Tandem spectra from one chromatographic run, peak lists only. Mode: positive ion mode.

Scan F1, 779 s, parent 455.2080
123.0373 100.0%
137.0526 29.9%
177.0818 29.6%
179.0985 29.8%
181.0761 48.9%
193.0794 33.5%
195.0919 31.1%
197.0707 40.2%
209.0708 79.2%
223.0852 31.1%
253.0943 28.7%
255.1097 36.3%
267.1128 39.6%
295.1391 38.9%

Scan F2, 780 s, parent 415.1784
123.0379 89.3%
137.0527 31.8%
179.0593 28.9%
181.0791 28.9%
183.0576 25.7%
197.0724 36.4%
207.0927 19.7%
209.0707 100.0%
223.0858 44.8%
255.1110 84.3%
267.1095 21.5%
283.1039 35.0%
413.1953 29.3%
415.1795 39.3%

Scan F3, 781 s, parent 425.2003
123.0381 100.0%
177.0832 45.2%
179.0631 40.6%
181.0767 46.1%
183.0563 32.4%
195.0942 52.8%
209.0707 42.2%
223.0864 53.6%
235.1214 41.6%
237.1022 90.3%
293.1248 33.1%
295.1438 55.5%
423.2188 36.4%
425.2003 42.5%

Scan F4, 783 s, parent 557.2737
123.0384 95.2%
137.0523 46.3%
179.0614 44.0%
181.0781 100.0%
183.0565 47.5%
195.0930 49.6%
197.0723 49.6%
209.0720 49.3%
237.1015 53.4%
253.1317 40.7%
255.1106 43.0%
295.1405 36.4%
311.1348 48.5%
313.1501 40.3%

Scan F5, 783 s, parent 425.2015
123.0384 100.0%
177.0833 37.9%
179.0618 52.1%
181.0780 40.1%
193.0773 29.7%
195.0934 39.9%
209.0706 31.5%
223.0866 47.4%
235.1230 34.8%
237.1019 61.7%
251.1182 26.5%
295.1422 49.9%
423.1831 29.0%
425.2022 39.7%

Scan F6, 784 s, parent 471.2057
123.0375 62.0%
137.0538 30.1%
179.0982 30.0%
181.0795 65.1%
193.0775 40.9%
195.0923 29.7%
197.0715 41.7%
207.0926 28.3%
209.0729 100.0%
223.0881 30.1%
237.1032 35.9%
255.1128 38.8%
267.1111 32.3%
471.2056 32.8%

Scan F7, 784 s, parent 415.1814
123.0382 62.1%
181.0775 31.4%
195.0923 23.6%
197.0698 23.9%
209.0717 100.0%
211.0857 24.9%
223.0883 57.3%
251.0827 23.4%
255.1115 66.0%
267.1123 38.8%
269.1279 19.2%
283.1064 25.8%
413.2006 27.3%
415.1805 21.0%

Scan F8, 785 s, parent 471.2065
123.0379 100.0%
137.0538 28.6%
181.0782 73.3%
195.0935 28.7%
197.0719 36.3%
209.0720 99.7%
221.1094 30.2%
223.0879 40.0%
237.1044 28.5%
255.1142 32.6%
267.1128 50.3%
281.1275 37.9%
325.1501 32.2%
469.2260 30.8%

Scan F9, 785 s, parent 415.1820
123.0390 42.8%
137.0550 20.5%
179.0645 18.0%
181.0812 25.0%
183.0588 22.3%
197.0727 31.2%
209.0733 100.0%
211.0886 16.4%
223.0878 29.9%
255.1150 40.9%
281.1275 19.7%
283.1073 23.8%
413.2012 14.1%
415.1852 28.7%

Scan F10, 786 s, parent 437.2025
123.0395 89.6%
179.0990 41.4%
181.0800 59.9%
193.0787 55.9%
209.0722 100.0%
223.0883 34.9%
235.1246 36.6%
237.1045 49.5%
251.1207 41.2%
267.1146 35.3%
435.1864 41.9%
435.2224 58.0%
435.2952 34.5%
437.2065 58.3%

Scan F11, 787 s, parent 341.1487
121.0604 21.1%
123.0385 20.8%
125.0168 16.0%
139.0696 17.1%
165.0461 19.2%
177.0857 13.7%
181.0789 20.5%
183.0579 67.3%
209.0743 100.0%
211.0877 18.1%
255.1145 31.2%
339.1335 22.6%
339.1662 19.8%
341.1468 53.5%

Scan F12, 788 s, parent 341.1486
121.0598 12.8%
123.0389 33.0%
123.0779 13.0%
165.0479 13.3%
181.0783 19.2%
183.0580 48.9%
193.0804 19.9%
209.0733 100.0%
211.0910 13.2%
223.0869 14.4%
255.1140 16.5%
311.1022 11.4%
339.1365 10.9%
341.1493 27.5%

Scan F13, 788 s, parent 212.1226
91.0520 20.0%
93.0686 36.6%
95.0488 14.4%
96.0775 63.5%
110.0941 100.0%
111.0780 66.6%
112.0722 47.5%
123.0768 20.0%
124.1093 13.2%
128.1028 9.9%
135.0773 18.2%
152.1030 20.1%
153.0887 12.1%
212.1254 11.3%

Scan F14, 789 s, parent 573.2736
123.0389 100.0%
137.0544 50.4%
181.0797 94.0%
195.0932 66.7%
197.0737 71.3%
209.0748 59.7%
237.1036 56.5%
255.1144 76.6%
267.1145 44.0%
311.1377 47.8%
313.1545 43.7%
329.1468 59.9%
571.2922 39.9%
573.2742 39.2%

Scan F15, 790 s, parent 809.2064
133.0854 12.2%
177.1109 9.8%
226.9492 9.7%
766.4307 10.8%
766.6285 14.8%
775.9393 10.3%
776.4312 9.6%
784.0436 11.2%
784.2410 12.9%
784.4401 10.6%
792.8389 10.8%
793.0439 13.7%
806.6882 10.3%
809.2057 100.0%

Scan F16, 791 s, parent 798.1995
133.0845 12.4%
144.0779 16.6%
166.0904 12.0%
177.1132 10.9%
210.1156 11.4%
749.0201 11.8%
757.6271 12.9%
757.8300 15.2%
765.1755 10.7%
765.4298 13.7%
784.0338 20.3%
796.0469 15.9%
796.4421 12.9%
798.1995 100.0%

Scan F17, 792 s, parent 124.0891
79.0562 12.5%
81.0715 4.4%
83.0622 4.0%
106.0678 27.7%
107.0751 29.5%
120.0825 10.4%
121.0906 33.5%
122.0985 100.0%
124.0870 7.7%

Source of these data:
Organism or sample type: Homo sapiens
Acquired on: maXis
Study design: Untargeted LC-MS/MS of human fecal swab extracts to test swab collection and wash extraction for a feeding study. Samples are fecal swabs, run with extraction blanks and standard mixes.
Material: feces (swab extract)
Extract: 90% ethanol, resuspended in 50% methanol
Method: C18 RP-UHPLC, positive ESI, Bruker maXis Impact HD
Project: feeding study
Accession: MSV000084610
